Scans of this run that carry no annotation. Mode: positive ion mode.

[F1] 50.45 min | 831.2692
146.9812 69
184.0724 40
339.2879 7
489.2379 4
625.5151 16
626.5207 7
647.4977 100
648.5022 49
771.4899 12
772.4920 7

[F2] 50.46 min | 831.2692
647.5468 15
648.6044 7
771.5564 100
772.5177 47

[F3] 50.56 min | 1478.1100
720.6075 81
734.6251 13
758.6234 100
772.6578 13
903.7379 4
941.7781 5
1419.2202 5

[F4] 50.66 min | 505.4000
184.0618 22
223.1191 10
281.0951 63
282.1290 24
283.0638 100
417.0891 49
445.3310 21
460.3397 29
487.4665 85
488.5411 31

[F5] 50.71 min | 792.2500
183.9946 69
184.9998 11
550.4223 3
551.4174 6
606.6228 7
649.6117 8
650.5540 100
651.5337 31
773.6006 7
774.6381 4

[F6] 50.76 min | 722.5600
124.9994 4
184.0726 100
185.0762 25
186.0769 11

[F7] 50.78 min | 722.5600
184.0071 100
184.9766 29
185.9791 13
362.2242 4
597.6428 4
598.5497 41

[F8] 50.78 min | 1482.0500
98.9837 3
124.9993 11
184.0724 100
185.0761 18
186.0768 12
1298.3854 3

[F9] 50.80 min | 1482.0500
720.7141 30
721.6852 40
722.6031 90
723.5929 53
724.7375 18
758.6725 21
759.6858 63
760.6364 100
761.6598 80
762.6578 31

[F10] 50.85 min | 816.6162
184.0025 4
631.5975 18
675.5852 63
757.6710 4
758.6418 100
798.7791 4

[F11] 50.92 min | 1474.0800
690.7089 41
695.5454 14
716.5589 13
720.6196 10
732.6473 12
734.5747 10
742.6641 92
754.0206 10
754.6901 100
784.7291 11

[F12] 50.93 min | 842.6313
184.0052 10
305.9762 4
655.6859 10
656.6122 17
657.6199 100
701.6752 45
782.6488 4
783.6052 12
784.6406 75
824.5469 7

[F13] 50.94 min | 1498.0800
690.7401 23
706.5233 52
707.5793 69
721.5634 35
766.6500 29
780.8084 22
790.6664 47
791.7537 100
792.6761 59
1241.8923 30

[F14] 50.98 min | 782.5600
183.9838 100
598.5137 6
599.5231 3
721.5909 5
722.5139 41
723.5093 18

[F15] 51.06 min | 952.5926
429.2146 27
568.4507 32
607.7498 27
624.4807 24
759.0063 36
806.8354 50
808.6309 27
893.7463 24
934.1660 23
934.9341 100

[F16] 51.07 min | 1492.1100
732.5835 55
733.5736 97
734.5804 65
747.5879 15
758.6193 77
759.6115 100
760.6108 66
772.7161 12
773.6703 14
1433.1284 12

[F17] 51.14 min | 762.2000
184.0724 100
185.0760 32
186.0769 22
187.0801 3
621.4824 7

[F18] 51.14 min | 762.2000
183.9926 100
185.0067 33
186.0044 24
355.0591 11
357.1027 13
371.0727 14
373.0745 17
447.1016 9
621.5350 24
719.4662 17

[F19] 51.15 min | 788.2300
120.9658 3
124.9995 5
164.0076 4
184.0726 100
185.0763 29
186.0770 21
647.4980 7

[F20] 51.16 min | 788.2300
184.0013 100
185.0170 33
186.0121 27
371.0620 8
603.5638 25
646.6052 6
647.5493 90
665.6595 6
744.7244 9
745.5353 78

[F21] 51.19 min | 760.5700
183.9916 100
184.9892 27
185.9722 11

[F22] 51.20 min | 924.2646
267.0464 8
281.0997 7
341.0895 5
355.1193 19
371.0732 7
429.1850 58
445.0984 10
519.1183 5
888.1711 6
889.1627 100

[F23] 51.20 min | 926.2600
281.0499 10
343.4220 8
355.1280 10
371.2136 16
372.4113 7
429.2236 10
431.2007 12
445.4748 8
890.1268 23
891.3260 100

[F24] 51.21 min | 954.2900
355.0791 100
357.1334 31
371.2682 47
373.1694 23
429.0756 67
430.2062 64
431.1840 60
612.7972 45
630.8009 25
891.3722 74

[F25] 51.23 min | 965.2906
693.6167 60
782.8770 83
791.7531 54
863.7148 52
870.8385 60
883.8495 49
919.1511 59
930.0121 58
935.3531 60
947.5942 100

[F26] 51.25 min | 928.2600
266.9706 12
297.1876 14
356.2344 17
357.0685 15
431.2275 17
432.1297 12
433.2092 12
892.1172 21
893.2593 100
902.4674 12

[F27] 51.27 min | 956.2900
343.0532 38
355.0463 40
356.0915 49
357.0491 36
429.1499 57
430.1385 51
431.2086 100
432.1613 42
893.3396 90
896.5034 47

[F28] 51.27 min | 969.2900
296.1152 45
584.7016 67
649.7981 73
785.5286 53
811.9510 52
852.8909 59
909.4381 100
912.1957 39
933.1044 75
952.2434 35

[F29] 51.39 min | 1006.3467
376.2495 33
422.3313 30
587.6345 33
689.9331 38
737.8463 26
808.7775 40
903.0968 26
946.9480 27
988.1870 48
989.0671 100

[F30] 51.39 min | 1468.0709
116.8874 5
184.0722 100
185.0752 12
186.0764 5
513.4388 4
711.3689 4
864.1722 4
1098.7308 4
1296.4585 4
1298.3444 12

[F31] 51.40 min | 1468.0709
720.7219 62
721.7131 56
733.8043 76
734.8022 100
735.6735 45
746.7759 37
747.8425 86
748.7695 100
1409.2812 72
1468.0897 49

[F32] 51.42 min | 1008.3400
406.3663 45
455.4403 46
787.7954 46
803.0029 43
807.7957 48
947.9022 100
948.8561 59
976.7708 53
989.5446 76
990.6222 87

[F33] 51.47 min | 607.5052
135.1384 4
265.2290 4
267.3190 5
277.2999 4
279.2904 100
309.2515 4
495.3787 3
551.3729 30
589.5493 14
590.6782 6

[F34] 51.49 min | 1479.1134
720.5640 45
721.5997 75
722.5598 45
734.6791 9
735.7072 11
758.6903 47
759.6267 100
760.5822 61
773.7599 15
1421.1268 11

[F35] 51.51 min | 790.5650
183.9862 100
480.3860 3
550.3754 14
605.6025 64
649.5504 54
732.6012 7

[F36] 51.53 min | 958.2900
344.7442 70
359.1184 82
431.1366 43
432.1827 72
433.1812 55
449.2932 54
832.6017 55
895.3539 81
939.7612 100
940.7631 81

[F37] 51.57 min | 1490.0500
706.6077 7
732.6229 95
746.6510 13
758.6680 100
772.6554 16
784.6028 10
915.6864 5
941.7227 6
1431.2216 6

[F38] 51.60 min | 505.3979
280.9873 34
282.9651 42
333.2240 21
407.4097 25
445.3726 19
447.3705 24
460.4068 45
469.5174 21
487.5516 100
488.4922 26

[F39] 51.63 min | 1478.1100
720.6213 91
732.5897 17
734.6177 12
746.6234 21
758.6288 100
760.6548 3
772.6403 15
903.6871 6
941.6067 6
1419.1705 8

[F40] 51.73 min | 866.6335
184.0937 6
627.5587 4
681.6080 100
682.3928 4
803.7346 4
806.7196 10
807.5514 14
808.7303 12
848.7233 31
849.6418 4

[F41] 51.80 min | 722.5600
184.0725 100
185.0761 27
186.0769 12

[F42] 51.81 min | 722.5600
184.0203 100
185.0045 28
186.0072 13
598.5599 8

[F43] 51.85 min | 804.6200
183.9904 6
619.6296 8
621.5120 13
663.5850 94
664.2380 4
681.4781 8
745.5449 100
746.6000 19
761.4203 4
786.6901 7

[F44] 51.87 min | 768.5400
184.0334 22
185.0397 3
585.5748 19
625.6310 5
626.6643 12
627.5986 83
628.3358 4
709.5343 100

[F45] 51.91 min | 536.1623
149.0443 56
167.0547 13
221.0835 13
223.0627 11
281.0502 77
299.0607 100
341.0168 11
344.9753 24
359.0275 17
415.0354 46

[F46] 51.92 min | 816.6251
184.0466 100
550.4610 12
630.6168 3
631.6599 59
675.5961 23
732.7200 4
756.6099 25
757.6204 23
758.6663 47
798.6997 9

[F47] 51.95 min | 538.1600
149.0443 87
151.0409 27
281.0501 63
282.0506 29
283.0472 71
299.0607 81
300.0611 42
301.0579 100
346.9728 29
417.0336 76

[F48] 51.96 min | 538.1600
281.0502 9
282.0520 5
283.0518 13
505.1338 36
521.1190 100
521.7855 4

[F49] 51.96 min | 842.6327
146.9813 11
184.0724 100
212.1729 5
482.0765 5
657.5665 26
659.4992 15
671.5674 5
697.3552 5
768.0472 5
789.6276 6

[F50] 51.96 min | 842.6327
183.9942 4
655.6163 5
656.6332 7
657.6461 44
701.6609 13
782.6071 6
783.6135 18
784.6265 100
824.7438 4

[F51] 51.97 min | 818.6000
184.0118 100
633.6183 6
635.5726 4
677.6069 29
759.5483 19
760.5504 3

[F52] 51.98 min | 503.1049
149.0443 100
167.0547 23
221.0834 18
281.0500 49
299.0606 68
326.9644 12
341.0166 9
344.9750 47
359.0273 14
415.0351 15

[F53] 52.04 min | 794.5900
183.9752 100
184.9474 22
185.9476 4
611.5435 3
735.5421 18
794.5924 4

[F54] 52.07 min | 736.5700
124.9994 3
184.0725 100
185.0762 26
186.0769 11

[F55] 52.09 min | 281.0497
248.9866 1
265.0189 18
266.9980 4
281.0503 100

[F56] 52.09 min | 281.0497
147.0005 7
151.1277 5
193.1758 8
221.2556 88
236.2242 6
237.2748 5
245.2670 19
253.2470 8
263.2318 100
266.9732 6

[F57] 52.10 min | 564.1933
239.2052 19
313.3754 18
346.2432 41
505.2714 16
511.4428 19
519.1615 42
534.6246 20
545.6384 38
546.6502 100
547.4178 50

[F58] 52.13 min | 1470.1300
734.7092 62
735.6577 100
736.6001 56
748.6201 9
749.6436 16
750.6392 8
918.6678 6
919.6799 4
1411.2089 5

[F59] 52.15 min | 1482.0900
734.6238 65
735.6458 90
736.6578 51
746.6443 58
747.6663 100
748.6646 63
749.6945 11
761.6333 15
762.7468 9
930.7476 8

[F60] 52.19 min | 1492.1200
734.5852 90
746.6456 7
748.6282 17
756.6023 8
757.6033 15
758.5977 100
772.6171 13
917.6926 6
941.7373 4
1433.1688 6

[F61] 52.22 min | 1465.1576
713.7937 3
731.6570 61
734.6105 77
745.6962 4
748.6146 10
917.0554 5
917.7147 100
918.4821 4

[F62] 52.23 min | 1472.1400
124.9993 4
184.0724 100
185.0760 22
186.0768 11

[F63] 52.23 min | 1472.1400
734.6891 23
735.6906 70
736.6895 100
737.6852 69
738.6609 27
749.6866 10
750.7461 14
751.7546 10
920.7454 5
1413.2430 8

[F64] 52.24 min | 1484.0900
718.6586 24
734.6931 64
735.7216 38
736.6271 57
737.6737 40
747.8033 31
748.6962 53
749.6210 71
750.6023 100
766.6827 26

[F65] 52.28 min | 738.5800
124.9991 4
184.0724 100
185.0760 45
186.0768 49
187.0803 12

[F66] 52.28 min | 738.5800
184.0401 100
185.0294 52
186.0380 55
187.0375 15
679.5913 14

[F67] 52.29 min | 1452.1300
716.6351 5
717.6238 11
718.5945 100
732.6888 15
734.5802 73
735.6267 16
748.6072 14
901.7296 4
917.7272 12
1393.2688 6

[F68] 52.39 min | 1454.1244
718.7489 13
719.6604 18
720.6714 89
721.6740 73
734.7023 91
735.6597 100
736.6066 18
748.7092 8
749.6797 12
1396.2480 12

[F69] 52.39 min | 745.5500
184.0537 100
185.0257 19
478.4543 9
479.4887 5
562.6498 5
621.5569 5
686.5493 35

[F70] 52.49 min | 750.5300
184.0118 65
364.2696 80
365.2926 16
387.2435 35
390.3198 44
567.5095 15
609.5387 100
690.7207 9
691.5873 46
732.5916 30

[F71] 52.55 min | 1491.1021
551.5160 3
573.5247 16
574.5320 11
697.4816 17
698.5228 15
748.6439 12
749.6324 11
756.6492 100
757.6027 97

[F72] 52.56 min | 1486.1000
734.5916 25
735.6322 90
736.6863 43
749.7009 32
750.6724 83
751.7153 100
752.7959 22
768.5836 30
934.9039 24
1119.4420 45

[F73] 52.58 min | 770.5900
184.0256 100
184.9816 28
185.9756 11
386.2068 3
629.6556 8
647.6465 3
711.5212 20
727.5605 37

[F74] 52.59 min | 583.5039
203.2159 7
261.3224 6
269.2339 17
271.1833 6
277.3050 8
279.2705 100
285.2109 11
491.5667 18
509.5120 8
565.5756 28

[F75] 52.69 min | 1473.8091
734.8296 11
735.7163 32
736.6111 63
737.6871 100
738.6265 65
739.6488 25
750.6770 16
751.6787 13
920.8340 11
1414.3986 12

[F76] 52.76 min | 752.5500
364.2521 82
365.2458 97
366.2305 63
388.2781 59
389.2823 52
390.2420 56
391.2994 100
392.2739 59
611.5088 31
734.5488 71

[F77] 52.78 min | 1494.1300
734.6129 98
735.5876 25
736.6011 12
748.6326 15
758.6006 18
759.6561 27
760.6155 100
774.6085 16
917.7186 7
1435.1602 7

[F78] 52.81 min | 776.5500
385.2928 5
386.3169 8
387.3470 13
388.2897 100
389.3267 40
390.2888 33
391.3070 23
392.2776 12
635.6248 98
758.6213 24

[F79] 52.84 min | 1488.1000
478.5393 6
625.8408 4
748.6334 7
753.7316 10
754.6890 31
756.6371 14
757.6226 6
1120.8236 100
1121.6292 36
1359.5583 4

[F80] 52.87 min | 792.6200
183.9859 25
607.5874 7
651.5327 100
652.2555 6
734.5515 67
774.6110 4

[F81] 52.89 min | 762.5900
184.0540 100
184.9894 29
186.0610 8
378.3831 12
385.2930 5
478.4593 6
479.4410 3
719.5919 4
744.6001 5

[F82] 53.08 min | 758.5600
184.0378 42
574.5417 12
575.5458 9
697.6010 9
698.5682 100
699.5145 74
700.2444 3

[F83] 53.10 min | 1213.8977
480.3749 77
494.3995 11
734.7114 100
748.6619 20
917.6251 5
1154.9913 3

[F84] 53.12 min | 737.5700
124.9993 3
184.0724 100
185.0761 36
186.0768 28
187.0802 4

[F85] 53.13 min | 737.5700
184.0336 100
185.0425 42
186.0225 32
187.0405 6

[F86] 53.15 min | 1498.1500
124.9992 4
184.0723 100
185.0760 22
186.0767 11

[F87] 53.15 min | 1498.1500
734.6654 27
735.6399 75
736.6075 94
737.6499 67
738.6127 26
760.6796 21
761.6476 72
762.6422 100
763.6478 82
764.6052 29

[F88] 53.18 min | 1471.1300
734.6305 40
735.6559 100
736.6426 97
737.6217 40
748.6212 5
749.6781 10
750.6393 17
751.6267 7
919.7125 10
1412.3030 5

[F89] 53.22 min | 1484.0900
723.7871 9
734.6351 67
735.6301 32
736.6816 8
748.6950 35
749.6658 53
750.6573 100
764.9645 12
932.7065 12
1425.2909 8

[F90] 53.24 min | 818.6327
184.0066 19
633.6294 9
677.6057 28
758.5811 6
759.6013 10
760.6659 100
800.6642 4

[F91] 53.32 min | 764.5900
124.9993 4
184.0726 100
185.0763 35
186.0770 39
187.0804 8

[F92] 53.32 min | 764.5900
184.0294 100
185.0239 45
186.0350 46
187.0233 11
623.5972 6
705.5684 4

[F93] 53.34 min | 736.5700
184.0723 100
185.0760 25
186.0767 10

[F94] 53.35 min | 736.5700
184.0222 100
185.0150 30
186.0010 12

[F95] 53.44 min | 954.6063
355.2124 28
612.8535 34
630.8164 29
668.4594 33
698.4222 42
744.4310 51
845.7406 29
889.6737 30
895.8899 29
936.8900 100

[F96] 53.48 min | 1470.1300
734.6719 58
735.6476 100
736.6235 56
748.6140 8
749.6139 15
750.6260 9
917.7354 3
918.7268 6
919.6580 5
1411.0396 7

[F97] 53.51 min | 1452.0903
692.6429 42
717.6187 7
718.5812 100
734.6189 56
735.6942 5
748.7032 11
760.6472 15
774.6890 6
901.8136 6
917.7343 9

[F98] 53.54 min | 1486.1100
734.7738 36
735.6855 96
736.6718 39
750.7952 100
751.6534 79
752.6497 93
753.7032 36
782.5898 58
1140.6030 48
1426.5620 41

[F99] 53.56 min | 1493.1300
732.6226 90
733.6903 78
734.6370 42
735.7136 27
746.6610 15
758.7171 40
759.6843 41
760.6827 85
761.6658 100
774.6834 13

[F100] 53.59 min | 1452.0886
693.7423 7
719.6581 18
720.6204 91
734.6514 100
735.6836 12
736.6952 8
748.8489 13
903.3650 9
917.6233 8
1395.1664 13

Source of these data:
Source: Mus musculus
Instrument: LTQ Orbitrap Velos
Preparation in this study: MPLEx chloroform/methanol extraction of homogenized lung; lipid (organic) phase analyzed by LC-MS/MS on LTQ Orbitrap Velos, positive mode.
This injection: material: lung; method: lipidomics LC-MS/MS positive mode, LTQ Orbitrap Velos; time: 4 days
Project: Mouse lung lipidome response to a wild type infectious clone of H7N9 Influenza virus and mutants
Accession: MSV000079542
